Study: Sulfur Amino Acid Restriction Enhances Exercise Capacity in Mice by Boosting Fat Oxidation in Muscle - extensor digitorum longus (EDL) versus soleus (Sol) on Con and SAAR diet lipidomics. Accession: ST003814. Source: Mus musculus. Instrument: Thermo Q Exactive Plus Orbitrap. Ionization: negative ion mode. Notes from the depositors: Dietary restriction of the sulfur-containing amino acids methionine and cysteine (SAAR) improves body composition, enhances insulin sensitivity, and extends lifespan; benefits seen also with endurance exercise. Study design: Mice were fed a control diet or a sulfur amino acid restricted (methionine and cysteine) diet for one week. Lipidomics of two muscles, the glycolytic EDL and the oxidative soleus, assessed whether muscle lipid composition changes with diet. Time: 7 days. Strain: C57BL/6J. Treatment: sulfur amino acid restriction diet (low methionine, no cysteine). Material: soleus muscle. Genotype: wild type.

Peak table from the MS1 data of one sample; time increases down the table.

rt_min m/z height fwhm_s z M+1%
20.09 605.624 2.5e5 27 1 48
20.09 477.270 1.6e5 61 - -
20.19 944.756 6.6e5 10 1 74
20.19 801.843 2.0e5 45 - -
20.19 967.752 1.3e5 15 1 82
20.19 970.771 1.2e5 8 - -
20.21 943.752 5.3e5 8 - -
20.21 967.797 2.8e5 11 1 63
20.21 787.828 2.2e5 47 1 61
20.21 905.739 1.6e5 6 - -
20.23 867.722 5.5e5 8 1 56
20.23 437.276 1.3e5 27 - -
20.26 891.766 3.4e5 8 1 66
20.28 229.145 3.4e5 110 - -
20.28 725.642 1.6e5 64 - -
20.30 509.314 1.6e5 80 - -
20.33 917.782 9.7e5 10 1 63
20.33 338.240 2.0e5 75 - -
20.33 243.180 2.0e5 77 - -
20.33 451.290 2.0e5 67 - -
20.33 228.161 1.8e5 77 - -
20.33 619.641 1.7e5 20 1 55
20.33 255.160 1.3e5 96 - -
20.33 711.009 1.3e5 93 - -
20.35 366.271 1.3e5 86 - -
20.42 943.798 1.0e6 11 1 62
20.47 864.576 3.8e5 6 - -
20.49 969.814 2.1e5 8 1 69
20.49 802.847 1.3e5 31 - -
20.54 789.691 3.8e5 8 1 46
20.54 990.628 1.6e5 13 - -
20.56 633.656 5.8e5 15 1 49
20.58 972.788 5.7e5 13 1 63
20.58 907.753 1.9e5 8 1 69
20.65 971.783 2.8e5 13 - -
20.65 671.562 2.3e5 10 1 39
20.68 933.769 3.1e5 11 1 93
20.72 895.753 8.9e5 10 1 61
20.79 700.608 1.7e5 17 - -
20.86 948.788 1.1e6 13 - -
20.86 648.675 1.4e5 17 - -
